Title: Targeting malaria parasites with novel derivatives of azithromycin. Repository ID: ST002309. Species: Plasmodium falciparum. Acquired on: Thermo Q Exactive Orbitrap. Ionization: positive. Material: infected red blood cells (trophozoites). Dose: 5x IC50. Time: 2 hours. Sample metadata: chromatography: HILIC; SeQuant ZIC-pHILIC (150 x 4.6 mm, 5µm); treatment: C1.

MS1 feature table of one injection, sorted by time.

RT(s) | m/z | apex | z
653 | 682.519 | 5.4e4 | -
653 | 748.330 | 5.3e4 | -
653 | 114.091 | 4.8e4 | -
653 | 760.645 | 4.8e4 | -
653 | 1060.086 | 4.5e4 | -
653 | 528.855 | 4.0e4 | -
653 | 453.238 | 3.9e4 | -
654 | 694.848 | 1.4e5 | -
654 | 506.874 | 6.1e4 | -
654 | 1179.235 | 4.3e4 | -
655 | 1095.742 | 3.8e4 | -
655 | 208.939 | 3.8e4 | -
655 | 100.112 | 9.6e4 | -
655 | 318.166 | 7.5e4 | -
655 | 146.980 | 5.5e4 | -
655 | 236.181 | 5.5e4 | -
655 | 527.886 | 4.1e4 | -
655 | 539.848 | 4.0e4 | -
655 | 498.402 | 3.8e4 | -
655 | 130.958 | 3.8e4 | -
656 | 340.190 | 6.3e4 | -
656 | 212.123 | 5.3e4 | -
656 | 1053.760 | 4.2e4 | -
656 | 398.885 | 2.7e4 | -
656 | 392.287 | 2.6e4 | -
656 | 406.170 | 2.4e4 | -
656 | 212.016 | 2.4e4 | -
657 | 760.531 | 4.4e4 | -
657 | 623.829 | 4.3e4 | -
657 | 738.622 | 4.2e4 | -
657 | 843.802 | 4.2e4 | -
657 | 759.821 | 3.3e4 | -
658 | 438.714 | 5.5e4 | -
658 | 617.177 | 4.8e4 | -
658 | 114.055 | 4.2e4 | -
658 | 706.340 | 3.9e4 | -
658 | 163.075 | 2.9e4 | -
659 | 486.868 | 1.3e5 | -
659 | 245.186 | 1.2e5 | -
659 | 832.810 | 3.8e4 | -
659 | 614.808 | 3.5e4 | -
660 | 676.810 | 6.3e4 | -
660 | 684.881 | 5.3e4 | -
660 | 289.660 | 3.8e4 | -
661 | 229.181 | 9.8e4 | -
661 | 212.033 | 9.3e4 | -
661 | 769.812 | 8.8e4 | -
661 | 495.883 | 5.8e4 | -
661 | 342.265 | 2.9e4 | -
662 | 684.682 | 1.0e5 | -
662 | 969.274 | 4.7e4 | -
662 | 703.498 | 4.6e4 | -
662 | 329.005 | 4.2e4 | -
662 | 212.014 | 4.0e4 | -
664 | 289.159 | 1.3e5 | -
664 | 100.112 | 8.2e4 | -
664 | 322.187 | 5.3e4 | -
664 | 453.293 | 4.6e4 | -
664 | 503.011 | 4.2e4 | -
664 | 664.348 | 3.5e4 | -
665 | 717.331 | 6.0e4 | -
665 | 462.350 | 5.5e4 | -
665 | 1011.764 | 4.1e4 | -
665 | 684.783 | 3.8e4 | -
665 | 191.103 | 3.5e4 | -
665 | 581.838 | 3.4e4 | -
665 | 675.838 | 3.3e4 | -
665 | 146.081 | 3.1e4 | -
665 | 106.086 | 2.8e4 | -
666 | 340.338 | 7.2e4 | -
667 | 738.811 | 8.8e4 | -
667 | 1189.722 | 6.7e4 | -
667 | 1242.705 | 5.2e4 | -
667 | 284.222 | 3.1e4 | -
668 | 442.901 | 1.2e5 | -
668 | 212.135 | 9.3e4 | -
668 | 1000.274 | 4.3e4 | -
668 | 217.180 | 2.4e4 | -
669 | 684.583 | 7.1e4 | -
669 | 227.152 | 6.1e4 | -
669 | 227.217 | 5.1e4 | -
669 | 212.052 | 4.7e4 | -
669 | 1116.735 | 4.5e4 | -
669 | 304.248 | 4.2e4 | -
669 | 791.792 | 4.1e4 | -
669 | 227.128 | 4.0e4 | -
669 | 294.677 | 3.9e4 | -
669 | 592.834 | 3.9e4 | -
669 | 128.971 | 3.6e4 | -
669 | 340.173 | 3.3e4 | -
670 | 256.059 | 1.0e5 | -
670 | 164.092 | 7.9e4 | -
670 | 477.332 | 7.6e4 | -
670 | 453.277 | 6.1e4 | -
670 | 393.864 | 5.0e4 | -
670 | 423.314 | 4.5e4 | -
670 | 127.090 | 3.8e4 | -
670 | 1032.091 | 3.5e4 | -
670 | 528.856 | 3.2e4 | -
671 | 128.070 | 1.4e5 | -
